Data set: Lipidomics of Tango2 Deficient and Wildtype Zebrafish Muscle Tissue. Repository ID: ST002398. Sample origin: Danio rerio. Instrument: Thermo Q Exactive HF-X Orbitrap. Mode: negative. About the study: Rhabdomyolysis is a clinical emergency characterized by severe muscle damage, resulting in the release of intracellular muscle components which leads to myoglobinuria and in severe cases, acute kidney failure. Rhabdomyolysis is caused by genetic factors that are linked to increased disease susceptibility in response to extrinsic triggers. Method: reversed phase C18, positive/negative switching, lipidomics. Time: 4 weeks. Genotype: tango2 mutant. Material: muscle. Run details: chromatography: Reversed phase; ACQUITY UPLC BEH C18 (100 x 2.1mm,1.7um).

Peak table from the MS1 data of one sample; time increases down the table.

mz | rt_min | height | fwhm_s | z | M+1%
303.0067 | 12.80 | 1.7e5 | 16 | - | -
899.7281 | 12.82 | 1.2e6 | 9 | 1 | 40
928.7036 | 12.82 | 1.0e6 | 7 | 1 | 67
839.7031 | 12.82 | 8.7e5 | 12 | - | -
718.6134 | 12.82 | 7.4e5 | 5 | - | -
868.6828 | 12.82 | 6.0e5 | 5 | - | -
218.8835 | 12.82 | 3.5e5 | 7 | - | -
764.5249 | 12.82 | 3.2e5 | 40 | - | -
851.5651 | 12.82 | 2.6e5 | 5 | - | -
540.0384 | 12.82 | 2.4e5 | 8 | - | -
519.0257 | 12.82 | 2.3e5 | 11 | - | -
808.5143 | 12.82 | 2.3e5 | 12 | - | -
323.8117 | 12.82 | 1.8e5 | 9 | - | -
343.0005 | 12.82 | 1.7e5 | 19 | - | -
962.7004 | 12.85 | 1.2e6 | 5 | - | -
535.5473 | 12.85 | 8.7e5 | 19 | 1 | 54
832.6119 | 12.85 | 3.4e5 | 23 | - | -
281.0028 | 12.85 | 1.6e5 | 30 | - | -
706.6380 | 12.87 | 1.9e6 | 12 | 1 | 52
660.6322 | 12.87 | 1.8e6 | 12 | 1 | 38
702.6191 | 12.87 | 1.3e6 | 12 | 1 | 65
696.6097 | 12.87 | 4.8e5 | 11 | - | -
816.7941 | 12.87 | 4.6e5 | 7 | - | -
815.7907 | 12.87 | 4.5e5 | 21 | - | -
301.6736 | 12.87 | 3.5e5 | 12 | - | -
880.6812 | 12.87 | 3.3e5 | 5 | - | -
361.0096 | 12.87 | 3.2e5 | 27 | - | -
775.7579 | 12.87 | 2.6e5 | 8 | - | -
434.0263 | 12.87 | 2.1e5 | 28 | - | -
648.6324 | 12.89 | 1.2e6 | 7 | 1 | 33
908.6973 | 12.89 | 1.1e6 | 7 | - | -
842.6653 | 12.89 | 9.6e5 | 12 | 1 | 60
816.6516 | 12.89 | 7.9e5 | 7 | - | -
833.8000 | 12.89 | 6.6e5 | 8 | 1 | 51
701.5145 | 12.89 | 4.3e5 | 76 | - | -
830.5965 | 12.89 | 3.0e5 | 12 | - | -
791.5075 | 12.89 | 2.7e5 | 11 | - | -
420.9908 | 12.89 | 2.3e5 | 8 | - | -
774.5395 | 12.89 | 2.1e5 | 16 | - | -
465.7880 | 12.89 | 1.9e5 | 7 | - | -
694.6376 | 12.91 | 1.5e6 | 7 | 1 | 56
693.6617 | 12.91 | 5.9e5 | 7 | - | -
801.6891 | 12.93 | 1.6e6 | 5 | 1 | 41
861.7102 | 12.93 | 1.5e6 | 9 | - | -
864.6745 | 12.93 | 1.1e6 | 7 | 1 | 45
704.6206 | 12.93 | 9.9e5 | 8 | 1 | 42
831.8182 | 12.93 | 4.6e5 | 9 | 1 | 47
685.6113 | 12.93 | 2.4e5 | 5 | - | -
355.0002 | 12.93 | 1.9e5 | 15 | - | -
829.8069 | 12.96 | 5.4e5 | 11 | - | -
345.0154 | 12.96 | 2.1e5 | 7 | - | -
263.7726 | 12.96 | 2.0e5 | 17 | - | -
874.7115 | 12.98 | 1.9e6 | 12 | 1 | 43
622.6167 | 12.98 | 1.6e6 | 7 | 1 | 46
862.5850 | 12.98 | 7.6e5 | 19 | 1 | 34
732.6283 | 12.98 | 5.8e5 | 5 | - | -
658.5923 | 12.98 | 5.1e5 | 5 | - | -
521.0220 | 12.98 | 3.3e5 | 65 | - | -
719.5901 | 12.98 | 2.3e5 | 13 | - | -
297.0153 | 12.98 | 1.6e5 | 26 | - | -
817.6523 | 13.00 | 8.6e5 | 5 | - | -
549.5631 | 13.00 | 7.6e5 | 29 | - | -
722.6698 | 13.00 | 6.5e5 | 7 | - | -
863.6791 | 13.00 | 4.7e5 | 9 | - | -
815.6963 | 13.00 | 4.4e5 | 12 | - | -
204.9403 | 13.00 | 3.4e5 | 52 | - | -
871.7105 | 13.00 | 3.1e5 | 9 | - | -
405.0159 | 13.00 | 2.8e5 | 51 | - | -
540.0373 | 13.00 | 2.6e5 | 9 | - | -
204.9893 | 13.00 | 2.1e5 | 5 | - | -
814.6431 | 13.02 | 3.7e5 | 12 | - | -
461.0030 | 13.02 | 3.6e5 | 335 | - | -
385.0095 | 13.02 | 2.9e5 | 74 | - | -
436.0281 | 13.02 | 2.1e5 | 11 | - | -
202.9396 | 13.02 | 2.1e5 | 15 | - | -
291.0066 | 13.02 | 1.8e5 | 21 | - | -
670.5932 | 13.05 | 2.1e6 | 7 | 1 | 44
759.4828 | 13.05 | 1.1e6 | 7 | 1 | 50
697.6142 | 13.05 | 7.4e5 | 7 | - | -
784.6268 | 13.05 | 4.1e5 | 7 | - | -
732.7348 | 13.05 | 3.3e5 | 20 | - | -
861.6057 | 13.05 | 2.5e5 | 15 | - | -
469.0104 | 13.05 | 2.4e5 | 16 | - | -
356.9981 | 13.05 | 2.4e5 | 20 | - | -
491.0497 | 13.05 | 2.3e5 | 16 | - | -
323.0126 | 13.05 | 2.3e5 | 67 | - | -
856.5175 | 13.05 | 2.0e5 | 7 | - | -
313.0099 | 13.05 | 1.6e5 | 7 | - | -
882.6992 | 13.07 | 1.9e6 | 7 | 1 | 61
789.7735 | 13.07 | 1.6e6 | 7 | 1 | 58
706.6749 | 13.07 | 7.3e5 | 7 | 1 | 43
932.6915 | 13.07 | 4.5e5 | 7 | - | -
960.7181 | 13.07 | 3.7e5 | 9 | - | -
796.0856 | 13.07 | 3.2e5 | 27 | - | -
550.5670 | 13.07 | 3.2e5 | 19 | - | -
1440.9134 | 13.07 | 2.1e5 | 11 | - | -
664.6269 | 13.09 | 9.9e5 | 7 | 1 | 50
824.7018 | 13.09 | 8.0e5 | 5 | 1 | 30
218.8943 | 13.09 | 7.5e5 | 23 | - | -
842.7120 | 13.09 | 7.2e5 | 7 | 1 | 54
